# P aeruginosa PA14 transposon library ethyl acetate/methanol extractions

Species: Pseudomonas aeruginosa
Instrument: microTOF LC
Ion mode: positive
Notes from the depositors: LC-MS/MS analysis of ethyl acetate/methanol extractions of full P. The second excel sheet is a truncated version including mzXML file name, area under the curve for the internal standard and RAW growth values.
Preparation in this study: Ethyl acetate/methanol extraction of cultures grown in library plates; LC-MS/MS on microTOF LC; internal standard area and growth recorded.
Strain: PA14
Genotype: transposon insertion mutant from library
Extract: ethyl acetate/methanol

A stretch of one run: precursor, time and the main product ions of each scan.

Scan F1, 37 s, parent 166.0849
77.0242 6
78.0273 3
79.0398 4
91.0417 16
93.0580 4
95.0370 11
102.0367 2
103.0442 100
104.0467 7
105.0367 10
107.0368 1
118.0617 2
119.0638 4
120.0733 62
121.0762 8

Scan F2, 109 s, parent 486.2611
84.0350 5
86.0842 12
116.0559 5
124.0311 6
130.0953 5
148.0556 8
152.1057 6
180.1122 6
181.0920 14
208.0965 18
213.0981 6
214.1520 7
215.1606 7
219.0772 7
225.1187 14
242.1526 13
245.1139 100
246.1091 9
269.1448 5
288.1560 5
341.1714 6
371.2150 6

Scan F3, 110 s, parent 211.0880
108.0339 3
130.0443 3
131.0494 3
140.0356 3
143.0627 2
145.0662 3
154.0694 4
166.0596 3
167.0567 4
168.0639 100
169.0659 18
179.0613 3
181.0725 12
182.0742 10
183.0897 32
184.0929 5
185.0993 2
193.0575 3
196.0593 56
197.0591 11
200.0456 2
209.0678 4

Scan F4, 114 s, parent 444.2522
70.0481 12
72.0636 3
86.0840 13
98.0516 3
130.0434 14
147.0716 53
148.0585 3
169.1331 9
173.1225 37
175.0829 4
185.1612 14
197.1231 8
198.1223 5
213.0869 22
227.0992 12
230.1131 92
231.1091 9
232.1182 3
244.1290 100
245.1271 14
298.1625 3
370.3547 3

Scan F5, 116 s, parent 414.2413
70.0482 11
86.0860 3
110.0642 2
116.0584 4
120.0731 3
130.0431 17
143.1096 9
147.0709 32
153.0947 2
156.0777 2
169.1293 4
171.1461 4
198.1171 4
199.1090 2
213.1226 24
224.0867 2
226.1141 2
227.0982 16
244.1271 100
245.1289 5
268.0997 2
283.1676 2

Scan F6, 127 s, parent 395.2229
86.0869 19
110.0628 56
155.0894 48
156.0884 18
176.0778 14
208.1039 21
209.0963 14
217.1179 100
218.1251 14
221.0973 27
235.1205 16
238.1325 13
245.1174 16
248.1139 32
249.0978 74
266.1252 89
267.1225 19
314.1706 16
322.1703 12
346.1728 12
363.1840 20
364.1659 12

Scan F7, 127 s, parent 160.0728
92.0363 5
95.0357 4
105.0336 8
115.0416 10
117.0506 11
130.0516 5
132.0730 4
140.0507 5
142.0569 5
144.0392 4
160.0705 100

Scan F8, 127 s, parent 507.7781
72.0637 14
110.0643 12
155.0871 16
181.0903 20
191.0814 11
208.1084 15
217.1156 100
223.1145 13
237.1172 18
246.1233 12
266.1256 19
300.1414 15
314.1700 52
315.1817 12
318.1557 14
327.1588 11
329.1754 16
345.1744 17
346.1524 11
363.1788 25
474.2124 32
491.2426 13

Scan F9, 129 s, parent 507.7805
84.0292 12
110.0612 15
155.0874 13
181.0934 11
183.1447 11
191.0793 14
208.1050 15
213.1209 11
217.1171 100
246.1215 15
249.0973 15
266.1250 34
300.1449 14
314.1755 60
328.1745 20
345.1686 30
346.1555 13
363.1785 40
446.2185 13
473.2307 17
474.2084 29
475.2195 11

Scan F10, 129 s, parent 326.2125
70.0489 39
72.0692 8
86.0870 17
112.0597 8
116.0592 22
139.0643 9
175.0580 11
180.1129 20
181.1011 16
183.1477 100
184.1470 14
185.1613 28
197.1264 10
209.0976 10
211.1349 9
213.1188 36
214.1240 9
215.1431 14
228.0932 9
229.1523 60
239.0716 9
322.1699 15

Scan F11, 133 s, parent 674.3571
87.0838 1
136.0725 2
147.0720 10
159.0814 2
171.1094 6
227.0958 6
233.1278 21
244.1294 100
245.1326 13
246.1396 1
259.0973 2
261.1240 8
268.1677 6
269.1681 3
314.1558 1
358.1673 1
359.1688 3
407.1951 4
408.2117 1
465.2318 1
504.2480 12
505.2515 3

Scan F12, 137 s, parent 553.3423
70.0520 2
86.0825 3
98.0493 2
126.0465 1
130.0439 4
147.0710 18
148.0758 1
169.1302 6
183.1446 16
184.1478 1
197.1248 3
211.1418 37
212.1434 3
227.1013 7
244.1297 100
245.1306 13
246.1282 1
292.2044 2
310.2140 7
343.2022 4
407.2631 2
440.2520 3

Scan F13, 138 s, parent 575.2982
120.0741 28
121.0784 9
169.1015 8
198.1225 16
199.0645 12
207.1125 8
213.1175 14
216.0947 13
217.1293 81
218.1326 13
226.1193 25
227.1031 8
229.1484 19
234.1118 11
245.1270 53
246.1307 12
251.1460 10
279.1284 8
314.1443 14
331.1625 40
428.2129 100
429.2135 15

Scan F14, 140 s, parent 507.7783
155.0817 15
169.0882 16
171.1422 15
181.0928 21
213.1189 34
217.1138 100
218.1161 17
236.1266 15
238.1192 23
266.1267 19
267.1201 16
272.1650 14
276.1121 16
311.2138 17
312.1820 18
314.1730 38
328.1893 20
337.1922 31
363.1818 14
446.2012 19
453.1710 17
474.2120 17

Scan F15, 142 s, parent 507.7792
70.0521 17
110.0636 17
155.0930 15
183.1450 29
208.0995 24
213.1236 23
215.1423 12
217.1184 99
246.1100 22
249.0997 20
266.1304 17
312.1819 13
314.1707 100
327.1387 13
328.1639 27
337.2042 14
345.1733 35
347.1609 14
363.1748 48
473.2273 25
474.2157 53
491.2361 12

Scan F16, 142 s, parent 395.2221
70.0486 31
110.0626 70
136.0516 13
155.0874 52
168.0869 13
181.0946 22
211.1539 13
217.1184 68
221.1035 28
235.1183 14
245.1318 15
249.0952 46
264.1388 18
266.1253 100
267.1122 14
282.1290 16
286.2014 13
301.1651 13
322.1670 12
323.1788 14
339.2013 13
345.1617 22

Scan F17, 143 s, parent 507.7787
110.0655 31
153.0982 13
155.0879 13
191.0845 17
199.1050 15
211.1409 14
213.1245 12
215.1461 14
217.1180 100
235.1225 13
237.1149 12
246.1212 22
266.1253 23
314.1694 84
327.1603 13
337.1963 19
345.1674 26
346.1548 17
363.1800 32
473.2235 24
474.2123 28
491.2410 23

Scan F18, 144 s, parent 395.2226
70.0486 16
110.0615 48
116.0571 9
120.0735 11
155.0877 48
166.0732 10
198.1126 10
202.1252 16
207.1219 13
211.1453 10
215.0770 9
217.1132 40
235.1066 19
248.1149 11
249.1034 39
250.1022 14
266.1256 100
267.1257 20
281.1253 9
339.2031 11
351.1693 12
363.1786 16

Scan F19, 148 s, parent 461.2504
70.0484 9
101.0638 2
104.0429 5
112.0664 2
113.0538 3
157.0942 16
166.0761 3
167.0798 4
169.1251 6
197.1263 5
205.0971 23
206.1043 5
209.0799 3
217.1339 3
229.1542 100
230.1534 4
231.1607 2
263.1367 17
306.2743 3
360.1898 13
361.1922 6
447.2239 3

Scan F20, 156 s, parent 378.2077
70.0478 44
86.0837 18
120.0733 11
157.0547 28
167.0755 58
168.0828 16
175.0688 40
176.0632 12
184.1042 53
195.0752 21
201.1242 12
203.0613 37
212.1001 54
229.1524 100
230.1581 28
265.1575 13
266.1520 13
267.1353 10
270.1497 10
282.1515 10
309.1496 17
322.1364 9

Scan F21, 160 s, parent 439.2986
70.0491 11
86.0834 9
98.0496 4
116.0620 13
126.0477 2
167.1523 2
183.1465 100
184.1484 8
185.1510 1
211.1434 89
212.1468 11
229.1539 26
230.1560 2
255.1769 2
324.2295 4
325.2241 1
326.2098 12
327.2186 2

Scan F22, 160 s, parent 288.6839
70.0485 26
71.0499 14
84.0644 8
86.0855 14
95.0454 7
110.0610 100
111.0642 23
116.0601 19
143.0772 7
159.0948 8
166.0599 9
178.1295 73
179.1385 12
181.1025 9
189.1017 7
190.1327 9
193.1288 7
206.1278 11
218.1286 10
223.1563 77
224.1574 10
251.1513 34

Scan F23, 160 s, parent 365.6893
120.0721 13
128.0965 7
129.0990 11
130.0804 20
141.0940 7
147.1051 14
158.0914 7
162.1080 6
167.0792 100
195.0681 7
209.1356 11
209.2093 7
217.1339 28
226.1586 16
231.0779 6
239.1078 9
244.1672 61
245.1386 10
246.1360 7
257.0902 6
276.1228 8
279.0752 6

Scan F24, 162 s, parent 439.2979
70.0502 9
86.0838 9
98.0490 5
116.0620 14
126.0447 4
140.1415 2
155.1491 3
183.1471 100
184.1504 12
185.1473 2
211.1435 94
212.1469 9
213.1504 2
229.1548 36
230.1607 7
255.1682 3
256.1711 2
324.2281 7
325.2392 2
326.2074 19
327.2061 5
394.2063 2

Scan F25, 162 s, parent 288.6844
70.0485 9
83.0445 6
93.0344 4
95.0498 5
110.0617 78
111.0667 4
116.0623 19
138.0628 4
155.0880 4
166.0517 4
166.1174 3
170.9500 3
178.1310 100
179.1372 16
180.1295 4
183.1448 7
206.1279 12
221.1520 3
223.1530 72
224.1653 4
234.1206 4
251.1503 20

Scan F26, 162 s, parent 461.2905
70.0485 13
98.0457 13
110.0645 16
127.0580 8
166.0835 12
168.0867 8
169.1272 55
170.1259 7
178.1306 13
189.0753 7
199.1274 8
223.1556 16
251.1408 12
263.1389 100
264.1402 16
265.1444 12
302.1749 7
325.1639 8
350.7509 7
360.1945 75
361.1971 17
364.2246 25

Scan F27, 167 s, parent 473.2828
70.0485 6
72.0638 8
101.9405 9
107.0755 7
112.0733 9
120.0734 6
169.0800 7
215.1328 9
217.1309 35
219.1373 9
226.1531 6
227.1415 7
229.1537 100
263.1451 7
265.0719 7
280.1517 6
293.1878 6
297.2069 7
360.1905 17
364.2240 7
372.2108 9
383.2482 7

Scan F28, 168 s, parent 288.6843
70.0484 28
82.0310 5
83.0469 5
93.0305 6
94.0412 4
95.0467 8
110.0621 100
111.0613 10
116.0629 16
141.0864 4
159.0627 5
178.1318 56
179.1450 4
181.1062 5
182.1112 4
183.1449 5
206.1259 8
223.1544 86
251.1501 27
270.9572 4
273.1124 4
286.8810 4

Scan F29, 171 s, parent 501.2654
120.0734 12
133.0495 7
136.0724 11
155.0747 32
183.1471 39
184.0715 26
188.0998 9
213.0868 30
217.1344 26
218.1350 11
229.1014 10
230.1145 100
233.1254 29
240.1694 24
245.1305 12
252.1326 15
253.1399 10
261.1277 23
288.6867 8
318.1407 8
337.2284 35
408.1951 23

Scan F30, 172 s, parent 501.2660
70.0497 19
120.0735 8
136.0670 13
155.0779 39
183.1467 22
204.1367 10
211.1463 11
213.0876 35
217.1298 27
230.1121 100
231.1177 11
233.1300 12
245.1247 15
252.1355 19
261.1254 26
269.1686 13
301.1946 19
329.1827 12
337.2256 27
365.2206 14
408.1923 9
484.2904 9
